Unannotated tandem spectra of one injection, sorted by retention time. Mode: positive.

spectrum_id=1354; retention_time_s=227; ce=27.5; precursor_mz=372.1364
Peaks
80.9486:43
90.9773:93
97.0057:100
97.0090:61
98.9846:91
124.9359:39
140.0216:38
174.9922:84
232.9265:33
327.0798:41

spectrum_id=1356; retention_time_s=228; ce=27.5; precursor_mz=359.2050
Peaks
51.0628:5
74.0809:5
80.9486:13
90.9772:7
96.9224:13
97.0072:16
163.0811:5
164.9208:100
179.0759:5
222.8796:65
232.9083:16
296.7800:6
349.3201:6

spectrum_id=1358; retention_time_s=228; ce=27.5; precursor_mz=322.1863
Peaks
73.1040:41
80.9484:59
89.0603:70
97.0088:66
107.9673:85
115.0755:44
128.1528:50
136.9265:44
157.0501:53
183.1710:44
187.0972:100
199.1698:45
205.9293:47
208.9125:43

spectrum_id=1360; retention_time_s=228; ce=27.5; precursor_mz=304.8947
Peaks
90.9772:100
97.0084:6

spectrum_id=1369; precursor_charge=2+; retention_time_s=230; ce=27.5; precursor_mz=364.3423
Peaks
53.9153:5
54.4864:6
54.9918:5
56.9913:5
57.0707:17
58.2273:5
59.0354:5
65.8367:10
65.8386:69
71.0864:6
73.0292:15
80.9485:10
82.9455:9
85.1021:6
89.0603:67
90.9773:43
97.0074:28
107.0708:7
109.2856:5
117.0550:8
119.9280:6
133.0862:15
147.0306:6
149.0237:8
151.0967:100
162.6708:6
164.9208:13
180.8948:10
211.8586:6
252.0504:13
281.0121:5
306.8524:57
307.8279:6
342.6177:6
367.2978:7
387.3329:6

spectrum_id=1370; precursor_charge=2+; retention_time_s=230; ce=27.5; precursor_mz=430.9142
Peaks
65.9746:12
65.9765:33
80.9485:20
90.9773:77
91.0364:4
97.0064:12
158.9643:99
161.9002:4
164.9209:6
225.4294:5
226.9518:100
294.8793:16
312.2973:5
318.5636:5
339.3431:5
345.4388:4
395.5136:5
833.6516:5

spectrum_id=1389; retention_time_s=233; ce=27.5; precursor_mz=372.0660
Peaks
56.0270:35
80.9485:82
82.9456:55
84.9798:37
90.9771:63
97.0081:84
98.9847:100
150.1072:42
157.9268:44
174.9922:67
265.0265:36
306.8952:36
327.0789:68

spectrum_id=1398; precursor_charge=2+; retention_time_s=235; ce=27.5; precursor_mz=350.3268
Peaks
57.0707:6
65.8665:7
65.8681:50
71.0864:8
80.9486:5
85.1018:12
87.0447:11
89.0603:53
90.9774:9
97.0062:12
97.0092:7
107.0708:14
133.0863:15
149.1175:5
151.0968:100
164.9208:27
224.8759:5
401.4930:4
574.6387:4
617.5563:4

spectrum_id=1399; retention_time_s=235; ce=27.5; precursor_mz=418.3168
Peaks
55.0390:8
61.9086:10
65.0108:8
65.8991:9
66.0314:100
90.9773:12
96.9225:12
97.0061:26
109.0053:9
164.9210:38
169.1717:8
222.8796:12
241.9136:10
250.2156:9
303.7833:9
370.2815:9

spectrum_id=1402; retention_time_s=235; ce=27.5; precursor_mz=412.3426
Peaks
59.9303:14
80.9486:100
82.9455:89
90.9773:67
97.0064:28
97.0089:19
124.0177:14
137.9768:15
146.1671:13
158.9643:32
208.8918:23
216.9232:46
218.9204:40
267.7625:15
328.0825:52
367.2274:41
382.4391:16

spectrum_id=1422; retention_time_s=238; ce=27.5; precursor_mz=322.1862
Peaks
55.9165:35
80.9486:61
97.0058:99
97.0089:100
103.9306:47
107.0031:51
115.0759:65
145.1224:50
157.0496:70
180.8944:49
187.0967:88
266.7288:46
270.8973:50

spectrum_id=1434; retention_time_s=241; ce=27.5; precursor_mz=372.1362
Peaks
50.9475:23
52.9271:19
60.0817:28
80.9486:28
82.9456:37
90.9774:59
97.0075:100
98.9848:60
159.0416:22
167.8430:22
174.9925:36
234.8163:21
251.0002:28
261.1023:23
327.0787:57

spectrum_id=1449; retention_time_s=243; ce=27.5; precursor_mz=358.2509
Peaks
57.0707:16
80.9485:11
90.9773:16
91.0549:100
97.0072:37
104.9638:10
149.0237:42
164.9207:97
178.8959:11
192.1160:12
196.9362:11
209.0810:18
215.0834:47
220.9350:10
222.8795:32
232.9085:11
234.0298:12
254.3092:11
271.1472:24
275.1415:18
304.3717:12
336.1765:12

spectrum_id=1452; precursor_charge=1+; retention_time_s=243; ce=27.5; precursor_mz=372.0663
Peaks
51.9945:8
60.0816:9
66.0147:100
66.0164:13
80.9487:8
82.9457:16
90.9775:13
91.0581:9
97.0070:30
98.9849:24
107.9672:9
123.9485:7
159.0421:9
174.9926:26
186.0872:9
246.1064:8
258.2921:8
278.9811:9
283.1726:8
293.0927:8
301.0479:8
327.0785:27
338.3482:10
366.4280:8

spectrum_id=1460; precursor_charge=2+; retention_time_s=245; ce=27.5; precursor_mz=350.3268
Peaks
57.0708:6
65.7309:25
65.7328:26
71.0863:10
80.9485:6
85.1019:9
87.0447:9
89.0603:48
90.9773:5
97.0081:16
107.0708:15
107.9671:4
119.0707:6
133.0863:13
149.1175:7
151.0967:100
164.9206:22
222.8794:6
224.8763:7

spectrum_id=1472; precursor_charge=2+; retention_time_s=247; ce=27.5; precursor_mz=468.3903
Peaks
66.4042:14
66.4066:32
66.4089:8
66.4110:12
66.4127:21
66.4142:22
66.4157:10
71.0863:8
73.2466:7
80.9485:44
82.9455:13
89.0604:70
90.9772:18
97.0063:19
97.0092:12
103.7077:7
128.9539:26
133.0862:100
149.1175:10
153.0821:7
160.8412:8
164.9209:8
173.8580:8
177.1125:33
195.1232:9
206.8945:9
216.9224:33
233.2830:8
283.1758:62
444.3506:7
451.3598:8
515.0114:8
591.2543:8
705.2492:8
767.5510:8
866.4110:8

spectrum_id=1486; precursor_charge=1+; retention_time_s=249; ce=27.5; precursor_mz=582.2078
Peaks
56.0397:33
75.9324:30
97.0084:100
147.0185:35
227.7993:33
305.3707:32
355.0722:43
371.1011:30
397.3253:31
548.8171:36

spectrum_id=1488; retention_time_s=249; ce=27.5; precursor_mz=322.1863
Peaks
80.9484:75
87.0448:44
97.0059:100
97.0088:65
107.9673:42
150.8458:49
151.0968:45
154.9693:47
157.0498:75
164.9204:45
184.9808:40
187.0966:74
193.1819:43
199.1693:52
303.3491:40

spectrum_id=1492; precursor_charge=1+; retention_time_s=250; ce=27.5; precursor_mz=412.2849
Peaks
57.0708:14
69.8784:12
80.9485:91
82.9457:65
90.9773:60
97.0061:22
107.8867:14
158.9411:13
158.9648:19
180.8801:14
216.9235:33
218.9198:15
248.0969:11
271.7786:15
298.2137:13
328.0819:21
349.2168:93
367.2275:100
370.1296:15

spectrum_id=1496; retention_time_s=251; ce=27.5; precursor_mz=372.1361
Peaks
53.9684:26
67.9278:24
80.9487:40
86.9210:24
86.9236:24
90.9773:92
91.0580:82
97.0056:49
97.0088:56
98.9847:100
122.8565:23
158.9649:25
162.8335:24
174.9928:71
238.1021:24
251.0002:32
286.0099:50
327.0788:73

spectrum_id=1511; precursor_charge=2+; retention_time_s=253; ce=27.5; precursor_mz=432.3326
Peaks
61.6295:8
63.0290:8
63.2234:9
65.8937:13
65.8955:100
66.3146:8
72.8884:8
77.1549:8
80.9485:19
82.9456:13
83.6780:9
84.3077:9
89.0603:20
90.9772:53
95.6014:8
97.0075:40
97.1770:10
99.5777:9
107.9673:9
123.3929:8
133.0863:18
135.9536:9
141.6676:8
158.9644:31
225.3217:9
226.9518:15
305.1360:8
306.8518:63
373.7327:9
387.6546:8
428.4013:9
452.4450:9
486.2583:9
665.0038:10
757.7397:11
758.1353:12

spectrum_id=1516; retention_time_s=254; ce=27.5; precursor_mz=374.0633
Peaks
59.9544:9
60.0521:11
64.0792:9
66.0025:100
79.0379:9
80.9486:12
90.9773:14
97.0060:29
98.9848:32
123.1107:10
130.1547:9
174.9925:15
245.1162:13
250.2697:9
280.7540:12
280.7688:11
335.1354:12
348.1960:9
353.8179:9

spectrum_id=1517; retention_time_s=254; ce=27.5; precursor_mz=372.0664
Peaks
82.9456:37
90.9772:58
91.0580:76
97.0062:68
97.0089:30
98.9848:100
107.9673:52
116.9214:27
149.0573:28
174.9928:53
234.2062:26
251.0000:33
285.0100:39
286.0105:63
322.0421:32

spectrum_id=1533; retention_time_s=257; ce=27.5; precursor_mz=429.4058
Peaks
80.9486:31
82.9456:22
90.9773:34
97.0064:43
97.0092:18
136.9116:15
164.9212:16
194.2054:15
338.3423:100
338.8471:15
371.1625:33
418.8307:15

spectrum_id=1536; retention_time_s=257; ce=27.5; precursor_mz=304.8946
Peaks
90.9773:100
97.0071:10
111.1174:4
128.9537:4

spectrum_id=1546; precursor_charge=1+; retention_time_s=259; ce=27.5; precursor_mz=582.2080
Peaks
97.0056:69
97.0089:100
201.8816:36
281.8038:43
393.2219:35

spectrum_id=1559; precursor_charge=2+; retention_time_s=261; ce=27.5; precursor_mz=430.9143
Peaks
66.0282:27
80.9486:14
90.9773:71
97.0059:6
97.0090:6
158.9644:98
164.9210:7
226.9519:100
294.8794:9
311.2948:5
312.2991:4

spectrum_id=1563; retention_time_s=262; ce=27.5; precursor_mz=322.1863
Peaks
53.0100:27
78.9236:31
80.9485:32
87.0448:30
90.9773:34
97.0058:74
97.0090:73
157.0501:96
187.0971:100
233.1663:38
240.1814:35

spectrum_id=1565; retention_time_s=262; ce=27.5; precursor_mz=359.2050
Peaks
80.9484:5
92.0583:6
96.9224:11
97.0086:11
145.9328:5
164.9209:100
222.8796:58
232.9084:14
241.2729:5
313.2897:5
341.1645:6

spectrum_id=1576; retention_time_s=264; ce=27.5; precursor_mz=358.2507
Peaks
80.8825:8
90.9773:9
91.0549:100
96.9224:12
97.0076:24
128.8729:9
149.0236:41
159.0210:15
164.9207:74
199.1060:8
212.0818:9
215.0834:56
222.8793:37
251.0090:9
255.1539:8
275.1410:21
284.2612:9

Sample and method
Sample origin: Homo sapiens
Mass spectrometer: Thermo Q Exactive Orbitrap
Sample: material: Adipocyte spheroids; method: hexane phase; reversed phase C18; positive mode; extract: hexane phase; treatment: adipogenic differentiation cocktail; strain: TERT-hWA; time: day 19
Data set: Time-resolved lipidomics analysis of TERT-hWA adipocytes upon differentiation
